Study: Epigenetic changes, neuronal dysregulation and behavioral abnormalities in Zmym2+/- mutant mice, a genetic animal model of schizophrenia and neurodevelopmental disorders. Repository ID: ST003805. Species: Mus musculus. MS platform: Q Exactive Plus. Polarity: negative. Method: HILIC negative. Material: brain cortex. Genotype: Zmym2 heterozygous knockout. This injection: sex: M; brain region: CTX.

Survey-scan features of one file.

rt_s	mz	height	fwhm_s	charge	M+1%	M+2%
877	122.976	1.4e6	4	-	-	-
877	154.948	1.9e7	7	-	-	-
877	94.981	3.0e6	4	-	-	-
880	172.958	2.3e7	7	-	-	-
880	174.955	1.5e6	35	-	-	-
883	172.958	2.2e7	44	-	-	-
885	76.970	4.2e6	2	-	-	-
886	94.981	3.1e6	6	-	-	-
886	76.970	4.6e6	3	-	-	-
888	94.981	3.2e6	4	-	-	-
891	94.981	3.2e6	3	-	-	-
891	108.996	1.6e6	10	-	-	-
892	76.970	4.6e6	2	-	-	-
895	76.970	5.0e6	4	-	-	-
895	94.981	3.2e6	3	-	-	-
895	108.996	1.6e6	4	-	-	-
896	154.948	1.7e7	5	-	-	-
898	76.970	5.1e6	4	-	-	-
898	94.981	3.1e6	3	-	-	-
899	94.981	3.0e6	2	-	-	-
901	76.970	5.5e6	6	-	-	-
901	94.981	3.0e6	3	-	-	-
901	154.948	1.6e7	5	-	-	-
904	94.981	3.4e6	4	-	-	-
905	173.958	1.7e6	27	-	-	-
906	76.970	5.2e6	1	-	-	-
909	76.970	6.0e6	4	-	-	-
909	94.981	3.2e6	3	-	-	-
910	76.970	5.4e6	2	-	-	-
912	154.948	1.4e7	2	-	-	-
914	154.948	1.4e7	1	1	0	-
914	76.970	5.7e6	2	-	-	-
914	94.981	3.0e6	5	-	-	-
915	76.970	5.1e6	1	-	-	-
917	94.981	2.9e6	2	-	-	-
917	76.970	5.2e6	2	-	-	-
918	76.970	5.7e6	1	-	-	-
919	154.948	1.3e7	2	-	-	-
919	76.970	6.0e6	3	-	-	-
919	94.981	2.9e6	2	-	-	-
921	76.970	6.0e6	3	-	-	-
922	90.986	1.4e6	7	-	-	-
924	76.970	6.3e6	2	-	-	-
924	94.981	2.9e6	5	-	-	-
924	154.948	1.2e7	2	-	-	-
925	76.970	6.0e6	1	-	-	-
926	76.970	6.4e6	4	-	-	-
926	94.981	2.7e6	3	-	-	-
927	108.996	3.5e6	26	-	-	-
928	76.970	6.3e6	1	-	-	-
928	154.948	1.1e7	9	-	-	-
929	76.970	6.5e6	2	-	-	-
930	90.986	1.8e6	7	-	-	-
931	76.970	5.9e6	2	-	-	-
931	90.986	2.0e6	2	-	-	-
932	76.970	6.7e6	1	-	-	-
932	94.981	2.8e6	2	-	-	-
933	76.970	6.3e6	2	-	-	-
934	94.981	2.7e6	3	-	-	-
935	76.970	7.1e6	2	-	-	-
935	94.981	2.8e6	8	-	-	-
938	76.970	7.0e6	1	-	-	-
939	76.970	6.6e6	1	-	-	-
940	76.970	7.1e6	2	1	0	-
941	90.986	2.2e6	2	-	-	-
942	154.948	1.0e7	4	1	0	-
942	76.970	7.6e6	3	-	-	-
942	90.986	2.7e6	2	-	-	-
944	76.970	7.6e6	3	1	0	1
945	94.981	2.5e6	4	-	-	-
946	90.986	2.6e6	1	-	-	-
948	123.012	1.5e6	4	-	-	-
948	76.970	7.7e6	3	-	-	-
949	76.970	7.5e6	3	-	-	-
949	207.070	3.4e6	90	-	-	-
951	94.981	2.5e6	3	-	-	-
952	175.043	9.9e6	101	-	-	-
952	186.974	5.1e6	58	-	-	-
952	76.970	7.5e6	1	-	-	-
952	123.012	1.6e6	2	-	-	-
953	76.970	7.9e6	3	-	-	-
954	76.970	6.7e6	2	-	-	-
954	76.970	7.0e6	2	-	-	-
955	108.996	5.7e6	30	-	-	-
955	90.986	3.4e6	6	-	-	-
955	94.981	2.5e6	4	-	-	-
955	76.970	7.8e6	4	-	-	-
955	154.948	9.6e6	3	1	0	-
955	182.021	2.1e6	88	-	-	-
957	123.012	1.7e6	2	-	-	-
957	168.963	3.7e6	40	-	-	-
